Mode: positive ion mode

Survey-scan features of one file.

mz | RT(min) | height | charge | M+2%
565.549 | 15.12 | 2.3e1 | - | -
113.965 | 15.12 | 2.2e1 | - | -
676.678 | 15.12 | 2.1e1 | - | -
558.498 | 15.12 | 1.8e1 | - | -
481.466 | 15.12 | 1.3e1 | - | -
165.994 | 15.13 | 3.8e1 | - | -
506.469 | 15.13 | 2.6e1 | - | -
499.510 | 15.13 | 1.2e1 | - | -
114.017 | 15.14 | 2.9e1 | - | -
113.968 | 15.14 | 2.7e1 | - | -
480.456 | 15.14 | 2.4e1 | - | -
523.507 | 15.14 | 2.1e1 | - | -
533.497 | 15.14 | 1.9e1 | - | -
598.517 | 15.14 | 1.8e1 | - | -
601.551 | 15.14 | 1.4e1 | - | -
715.198 | 15.14 | 1.1e1 | 1 | -
223.990 | 15.14 | 4.7e1 | - | -
552.547 | 15.14 | 4.3e1 | - | -
606.599 | 15.14 | 4.2e1 | - | -
566.567 | 15.14 | 3.7e1 | - | -
564.552 | 15.14 | 3.6e1 | - | -
541.196 | 15.14 | 3.2e1 | - | -
618.597 | 15.14 | 3.1e1 | 1 | -
512.521 | 15.14 | 3.0e1 | - | -
658.626 | 15.14 | 2.6e1 | - | -
167.987 | 15.14 | 1.6e1 | - | -
493.452 | 15.14 | 1.6e1 | - | -
336.323 | 15.14 | 1.4e1 | - | -
542.190 | 15.14 | 1.0e1 | - | -
154.966 | 15.14 | 1.0e1 | - | -
634.637 | 15.15 | 3.4e1 | - | -
576.559 | 15.15 | 3.1e1 | - | -
241.888 | 15.15 | 2.8e1 | - | -
623.631 | 15.15 | 1.5e1 | - | -
496.491 | 15.16 | 4.1e1 | - | -
507.492 | 15.16 | 1.7e1 | - | -
679.682 | 15.16 | 9.1e0 | - | -
538.539 | 15.17 | 4.3e1 | - | -
110.019 | 15.17 | 3.6e1 | - | -
568.587 | 15.17 | 2.7e1 | - | -
630.581 | 15.17 | 2.4e1 | - | -
532.490 | 15.17 | 2.4e1 | - | -
492.459 | 15.17 | 1.7e1 | - | -
109.521 | 15.17 | 1.7e1 | - | -
591.578 | 15.17 | 1.6e1 | - | -
562.536 | 15.18 | 3.9e1 | - | -
142.993 | 15.18 | 3.9e1 | - | -
563.533 | 15.18 | 2.2e1 | - | -
125.972 | 15.18 | 1.4e1 | - | -
485.300 | 15.18 | 1.4e1 | - | -
165.993 | 15.19 | 4.5e1 | - | -
552.561 | 15.19 | 4.2e1 | - | -
494.470 | 15.19 | 3.1e1 | - | -
672.633 | 15.19 | 1.8e1 | - | -
102.508 | 15.19 | 1.8e1 | - | -
137.964 | 15.19 | 1.7e1 | - | -
207.018 | 15.19 | 1.3e1 | - | -
677.671 | 15.19 | 1.1e1 | - | -
540.208 | 15.19 | 1.0e1 | - | -
453.787 | 15.20 | 3.6e1 | - | -
560.527 | 15.20 | 3.6e1 | - | -
544.500 | 15.20 | 2.1e1 | - | -
628.590 | 15.20 | 2.0e1 | - | -
422.389 | 15.20 | 9.1e0 | - | -
467.430 | 15.20 | 9.0e0 | - | -
536.526 | 15.20 | 4.4e1 | - | -
522.512 | 15.20 | 4.3e1 | - | -
523.499 | 15.20 | 2.0e1 | - | -
614.569 | 15.20 | 1.7e1 | - | -
622.624 | 15.21 | 3.1e1 | - | -
369.295 | 15.21 | 1.7e1 | - | -
702.677 | 15.21 | 1.7e1 | - | -
624.636 | 15.22 | 3.4e1 | - | -
648.639 | 15.22 | 3.0e1 | - | -
551.531 | 15.22 | 2.9e1 | - | -
156.991 | 15.22 | 2.8e1 | - | -
484.488 | 15.22 | 2.0e1 | - | -
542.567 | 15.22 | 1.4e1 | - | -
385.280 | 15.22 | 1.0e1 | - | -
780.563 | 15.22 | 7.1e0 | - | -
465.264 | 15.23 | 4.7e1 | - | -
142.991 | 15.23 | 4.6e1 | - | -
538.531 | 15.23 | 4.5e1 | - | -
117.961 | 15.23 | 2.9e1 | - | -
658.642 | 15.23 | 2.5e1 | - | -
553.555 | 15.23 | 2.4e1 | - | -
558.500 | 15.23 | 2.0e1 | - | -
527.532 | 15.23 | 1.6e1 | - | -
589.539 | 15.23 | 1.4e1 | - | -
604.581 | 15.24 | 3.5e1 | - | -
138.980 | 15.24 | 3.4e1 | - | -
674.658 | 15.24 | 2.3e1 | - | -
561.531 | 15.24 | 1.8e1 | - | -
246.892 | 15.24 | 1.0e1 | - | -
564.545 | 15.25 | 5.1e1 | - | -
580.579 | 15.25 | 4.5e1 | - | -
540.549 | 15.25 | 3.9e1 | - | -
609.617 | 15.25 | 2.4e1 | - | -
492.453 | 15.25 | 2.0e1 | - | -
659.620 | 15.25 | 1.6e1 | - | -
651.649 | 15.25 | 1.6e1 | - | -
620.614 | 15.25 | 3.9e1 | - | -
141.956 | 15.25 | 3.8e1 | - | -
539.540 | 15.25 | 2.5e1 | - | -
638.654 | 15.25 | 2.3e1 | - | -
521.491 | 15.25 | 1.8e1 | - | -
702.689 | 15.25 | 1.4e1 | - | -
566.563 | 15.26 | 5.0e1 | - | -
101.509 | 15.26 | 4.9e1 | - | -
594.590 | 15.26 | 4.3e1 | - | -
622.635 | 15.26 | 3.2e1 | - | -
662.648 | 15.26 | 3.0e1 | - | -
137.971 | 15.26 | 1.7e1 | - | -
223.991 | 15.27 | 5.2e1 | - | -
244.889 | 15.27 | 2.9e1 | - | -
664.659 | 15.27 | 2.5e1 | - | -
577.549 | 15.27 | 2.3e1 | - | -
644.611 | 15.27 | 2.2e1 | - | -
433.233 | 15.27 | 7.4e0 | - | -
534.504 | 15.28 | 4.2e1 | - | -
447.251 | 15.28 | 3.3e1 | - | -
675.636 | 15.28 | 1.6e1 | - | -
101.010 | 15.29 | 5.3e1 | - | -
284.915 | 15.29 | 5.3e1 | - | -
114.016 | 15.29 | 3.1e1 | - | -
660.646 | 15.29 | 2.3e1 | - | -
339.348 | 15.29 | 1.0e1 | - | -
552.548 | 15.30 | 4.7e1 | - | -
505.251 | 15.31 | 3.4e1 | - | -
664.673 | 15.31 | 3.4e1 | - | -
523.507 | 15.31 | 2.8e1 | - | -
672.644 | 15.31 | 2.0e1 | - | -
113.964 | 15.31 | 1.3e1 | - | -
113.514 | 15.31 | 1.2e1 | - | -
111.279 | 15.31 | 1.2e1 | - | -
590.567 | 15.31 | 4.8e1 | - | -
592.581 | 15.31 | 4.8e1 | - | -
602.565 | 15.31 | 3.7e1 | - | -
618.604 | 15.31 | 3.5e1 | - | -
579.569 | 15.31 | 2.9e1 | - | -
584.506 | 15.31 | 2.2e1 | - | -
182.192 | 15.31 | 2.0e1 | - | -
543.203 | 15.31 | 1.5e1 | - | -
657.622 | 15.31 | 1.1e1 | - | -
507.262 | 15.32 | 4.5e1 | - | -
146.983 | 15.32 | 3.2e1 | - | -
646.630 | 15.32 | 3.0e1 | - | -
100.959 | 15.32 | 2.8e1 | - | -
563.546 | 15.32 | 2.7e1 | - | -
715.203 | 15.32 | 2.2e1 | - | -
371.105 | 15.32 | 2.1e1 | - | -
573.529 | 15.32 | 1.6e1 | - | -
102.508 | 15.32 | 1.3e1 | - | -
109.521 | 15.32 | 1.2e1 | - | -
408.365 | 15.32 | 9.1e0 | - | -
630.602 | 15.33 | 2.9e1 | - | -
156.992 | 15.33 | 2.1e1 | - | -
593.286 | 15.33 | 1.9e1 | - | -
102.096 | 15.33 | 1.3e1 | - | -
476.408 | 15.33 | 8.1e0 | - | -
537.516 | 15.34 | 2.8e1 | - | -
586.548 | 15.34 | 2.6e1 | - | -
482.470 | 15.34 | 2.6e1 | - | -
494.469 | 15.34 | 2.5e1 | - | -
480.458 | 15.34 | 2.4e1 | - | -
484.488 | 15.34 | 2.4e1 | - | -
313.909 | 15.34 | 2.2e1 | - | -
678.686 | 15.34 | 2.1e1 | - | -
927.252 | 15.34 | 1.6e1 | - | -
574.536 | 15.35 | 5.0e1 | - | -
548.523 | 15.35 | 4.5e1 | - | -
578.559 | 15.35 | 4.4e1 | - | -
650.658 | 15.35 | 3.0e1 | - | -
600.546 | 15.35 | 2.8e1 | - | -
525.521 | 15.35 | 2.1e1 | - | -
623.637 | 15.35 | 1.6e1 | - | -
110.974 | 15.35 | 1.5e1 | - | -
673.649 | 15.35 | 1.4e1 | - | -
496.486 | 15.36 | 3.8e1 | - | -
114.014 | 15.36 | 2.4e1 | - | -
619.602 | 15.36 | 2.4e1 | - | -
481.318 | 15.36 | 1.9e1 | - | -
215.889 | 15.36 | 1.2e1 | - | -
464.420 | 15.36 | 9.1e0 | - | -
534.507 | 15.36 | 4.1e1 | - | -
652.655 | 15.36 | 2.3e1 | - | -
633.609 | 15.36 | 2.0e1 | - | -
478.439 | 15.36 | 1.9e1 | - | -
679.678 | 15.36 | 1.3e1 | - | -
245.879 | 15.37 | 4.5e1 | - | -
522.503 | 15.37 | 4.2e1 | - | -
592.590 | 15.37 | 4.2e1 | - | -
100.964 | 15.37 | 3.0e1 | - | -
103.958 | 15.37 | 2.3e1 | - | -
102.132 | 15.37 | 9.5e0 | - | -
589.544 | 15.38 | 2.0e1 | - | -
102.091 | 15.38 | 1.6e1 | - | -
557.474 | 15.38 | 1.2e1 | - | -
593.589 | 15.39 | 3.0e1 | - | -
612.548 | 15.39 | 2.4e1 | - | -
286.910 | 15.39 | 2.4e1 | - | -
665.667 | 15.39 | 1.8e1 | - | -
101.967 | 15.39 | 1.3e1 | - | -
560.515 | 15.40 | 3.8e1 | - | -
563.538 | 15.40 | 2.7e1 | - | -
506.476 | 15.40 | 2.3e1 | - | -
549.515 | 15.40 | 2.3e1 | - | -
611.615 | 15.40 | 2.0e1 | - | -
587.526 | 15.40 | 1.9e1 | - | -
530.472 | 15.40 | 1.6e1 | - | -
105.956 | 15.40 | 1.0e1 | - | -
456.461 | 15.40 | 9.1e0 | - | -
124.090 | 15.40 | 9.1e0 | - | -
505.260 | 15.41 | 2.8e1 | - | -
704.696 | 15.41 | 2.0e1 | - | -
689.659 | 15.41 | 1.4e1 | - | -
602.555 | 15.42 | 3.3e1 | - | -
114.018 | 15.42 | 2.8e1 | - | -
664.665 | 15.42 | 2.7e1 | - | -
537.524 | 15.42 | 2.7e1 | - | -
597.614 | 15.42 | 1.8e1 | - | -
136.023 | 15.42 | 1.6e1 | - | -
527.531 | 15.42 | 1.6e1 | - | -
594.600 | 15.42 | 5.2e1 | - | -
565.546 | 15.42 | 2.9e1 | - | -
535.505 | 15.42 | 2.7e1 | - | -
707.713 | 15.42 | 1.0e1 | - | -
102.075 | 15.42 | 6.8e0 | - | -
512.518 | 15.43 | 3.1e1 | - | -
577.550 | 15.43 | 3.1e1 | - | -
652.678 | 15.43 | 2.9e1 | - | -
541.201 | 15.43 | 2.8e1 | - | -
167.983 | 15.43 | 1.7e1 | - | -
715.181 | 15.43 | 1.7e1 | - | -
608.607 | 15.44 | 4.1e1 | - | -
453.785 | 15.44 | 3.3e1 | - | -
498.492 | 15.44 | 3.0e1 | - | -
100.956 | 15.44 | 1.9e1 | - | -
508.484 | 15.45 | 4.1e1 | - | -
568.573 | 15.45 | 3.9e1 | - | -
586.532 | 15.45 | 2.7e1 | - | -
486.491 | 15.45 | 1.2e1 | - | -
604.581 | 15.46 | 4.4e1 | - | -
662.649 | 15.46 | 3.3e1 | - | -
607.602 | 15.46 | 3.2e1 | - | -
539.541 | 15.46 | 3.0e1 | - | -
224.994 | 15.46 | 1.4e1 | - | -
504.467 | 15.46 | 1.1e1 | - | -
543.557 | 15.46 | 8.1e0 | - | -
580.579 | 15.47 | 4.8e1 | - | -
648.647 | 15.47 | 4.1e1 | - | -
591.574 | 15.47 | 2.7e1 | - | -
589.553 | 15.47 | 2.3e1 | - | -
521.493 | 15.47 | 2.2e1 | - | -
585.622 | 15.47 | 1.0e1 | - | -
284.916 | 15.47 | 4.3e1 | - | -
560.525 | 15.47 | 3.7e1 | - | -
558.510 | 15.47 | 2.1e1 | - | -
244.884 | 15.47 | 2.0e1 | - | -
541.212 | 15.47 | 1.9e1 | - | -
102.509 | 15.47 | 1.3e1 | - | -
691.689 | 15.47 | 1.2e1 | - | -
744.734 | 15.47 | 7.1e0 | - | -
507.274 | 15.48 | 5.4e1 | - | -
554.571 | 15.48 | 4.7e1 | - | -
535.499 | 15.48 | 2.3e1 | - | -
336.318 | 15.48 | 1.2e1 | - | -
465.409 | 15.48 | 8.1e0 | - | -
672.646 | 15.49 | 2.5e1 | - | -
286.910 | 15.49 | 2.1e1 | - | -
468.462 | 15.49 | 1.8e1 | - | -
622.631 | 15.50 | 4.6e1 | - | -
616.577 | 15.50 | 3.8e1 | - | -
614.561 | 15.50 | 2.9e1 | - | -
547.508 | 15.50 | 2.1e1 | - | -
313.908 | 15.50 | 1.7e1 | - | -
470.473 | 15.50 | 1.7e1 | - | -
539.535 | 15.51 | 2.9e1 | - | -
633.604 | 15.51 | 2.6e1 | - | -
603.573 | 15.51 | 2.4e1 | - | -
686.677 | 15.51 | 1.8e1 | - | -
443.334 | 15.51 | 1.8e1 | - | -
593.590 | 15.52 | 3.8e1 | - | -
146.984 | 15.52 | 3.6e1 | - | -
565.549 | 15.52 | 3.3e1 | - | -
542.220 | 15.52 | 1.2e1 | - | -
685.638 | 15.52 | 1.0e1 | - | -
596.613 | 15.53 | 4.2e1 | - | -
624.636 | 15.53 | 4.0e1 | - | -
582.598 | 15.53 | 3.7e1 | - | -
600.552 | 15.53 | 3.5e1 | - | -
114.016 | 15.53 | 2.3e1 | - | -
615.571 | 15.53 | 2.2e1 | - | -
677.667 | 15.53 | 1.9e1 | - | -
102.130 | 15.53 | 1.4e1 | - | -
158.972 | 15.53 | 1.3e1 | - | -
695.629 | 15.53 | 9.1e0 | - | -
620.610 | 15.53 | 4.9e1 | - | -
540.551 | 15.53 | 4.7e1 | - | -
928.240 | 15.53 | 1.4e1 | - | -
562.528 | 15.54 | 4.7e1 | - | -
551.534 | 15.54 | 3.6e1 | - | -
623.643 | 15.54 | 2.7e1 | - | -
484.479 | 15.54 | 2.0e1 | - | -
244.878 | 15.54 | 1.9e1 | - | -
507.474 | 15.54 | 1.5e1 | - | -
648.640 | 15.55 | 5.0e1 | - | -
574.541 | 15.55 | 4.1e1 | - | -
549.513 | 15.55 | 3.5e1 | - | -
603.560 | 15.55 | 3.3e1 | - | -
570.477 | 15.55 | 3.1e1 | - | -
676.674 | 15.55 | 2.6e1 | - | -
573.507 | 15.55 | 2.0e1 | - | -
167.992 | 15.55 | 1.5e1 | - | -
596.602 | 15.56 | 5.0e1 | - | -
496.480 | 15.56 | 3.8e1 | - | -
619.597 | 15.56 | 3.1e1 | - | -
110.019 | 15.56 | 2.7e1 | - | -
657.614 | 15.56 | 1.6e1 | - | -
505.251 | 15.56 | 1.5e1 | - | -
113.521 | 15.56 | 1.5e1 | - | -
618.599 | 15.57 | 4.5e1 | - | -
628.589 | 15.57 | 3.2e1 | - | -
178.990 | 15.57 | 1.1e1 | - | -
638.655 | 15.58 | 3.3e1 | - | -
114.017 | 15.58 | 1.9e1 | - | -
559.497 | 15.58 | 1.8e1 | - | -
579.569 | 15.58 | 3.9e1 | - | -
563.528 | 15.58 | 3.2e1 | - | -
686.647 | 15.58 | 2.6e1 | - | -
485.475 | 15.58 | 2.1e1 | - | -
548.520 | 15.59 | 5.3e1 | - | -
633.612 | 15.59 | 2.6e1 | - | -
689.658 | 15.59 | 1.6e1 | - | -
136.025 | 15.59 | 1.5e1 | - | -
712.691 | 15.59 | 1.3e1 | - | -
413.283 | 15.60 | 2.9e1 | - | -
542.565 | 15.60 | 1.9e1 | - | -
103.958 | 15.60 | 1.9e1 | - | -
115.965 | 15.61 | 4.1e1 | - | -
591.561 | 15.61 | 3.5e1 | - | -
284.919 | 15.61 | 3.4e1 | - | -
621.610 | 15.61 | 3.0e1 | - | -
659.624 | 15.61 | 2.0e1 | - | -
565.557 | 15.62 | 3.6e1 | - | -
674.648 | 15.62 | 3.5e1 | - | -
512.515 | 15.62 | 3.4e1 | - | -
586.539 | 15.62 | 2.5e1 | - | -
708.725 | 15.62 | 1.9e1 | - | -
408.355 | 15.62 | 1.8e1 | - | -
467.280 | 15.62 | 1.7e1 | - | -
650.665 | 15.63 | 4.5e1 | - | -
596.616 | 15.63 | 3.9e1 | - | -
635.637 | 15.63 | 3.3e1 | - | -
690.687 | 15.63 | 2.6e1 | - | -
545.481 | 15.63 | 1.8e1 | - | -
499.510 | 15.63 | 1.5e1 | - | -
500.507 | 15.63 | 1.4e1 | - | -
456.464 | 15.63 | 1.3e1 | - | -
609.610 | 15.64 | 3.3e1 | - | -
684.637 | 15.64 | 2.2e1 | - | -
587.533 | 15.64 | 2.0e1 | - | -
679.693 | 15.64 | 1.5e1 | - | -
302.896 | 15.64 | 1.2e1 | - | -
146.981 | 15.64 | 3.4e1 | - | -
558.490 | 15.64 | 3.0e1 | - | -
527.540 | 15.64 | 2.8e1 | - | -
626.548 | 15.64 | 2.2e1 | - | -
286.910 | 15.64 | 2.0e1 | - | -
380.330 | 15.64 | 1.5e1 | - | -
623.396 | 15.64 | 1.0e1 | - | -
610.622 | 15.65 | 4.7e1 | - | -
534.504 | 15.65 | 4.7e1 | - | -
526.533 | 15.65 | 4.6e1 | - | -
553.558 | 15.65 | 3.6e1 | - | -
182.193 | 15.65 | 2.7e1 | - | -
519.472 | 15.65 | 2.1e1 | - | -
677.687 | 15.65 | 1.9e1 | - | -
599.641 | 15.65 | 1.1e1 | - | -
100.109 | 15.65 | 1.0e1 | - | -
614.563 | 15.66 | 3.7e1 | - | -
644.613 | 15.66 | 3.3e1 | - | -
666.700 | 15.66 | 2.3e1 | - | -
698.659 | 15.66 | 1.7e1 | - | -
445.322 | 15.66 | 1.7e1 | - | -
726.683 | 15.66 | 1.5e1 | - | -
559.517 | 15.66 | 1.5e1 | - | -
529.447 | 15.66 | 1.5e1 | - | -
646.631 | 15.67 | 4.7e1 | - | -
223.992 | 15.67 | 3.9e1 | - | -
244.887 | 15.67 | 2.3e1 | - | -
598.518 | 15.67 | 1.7e1 | - | -
664.676 | 15.68 | 4.1e1 | - | -
546.498 | 15.68 | 3.3e1 | - | -
672.632 | 15.68 | 3.2e1 | - | -
587.544 | 15.68 | 2.7e1 | - | -
525.517 | 15.68 | 2.5e1 | - | -
634.624 | 15.69 | 5.2e1 | - | -
182.964 | 15.69 | 4.7e1 | - | -
582.592 | 15.69 | 4.7e1 | - | -
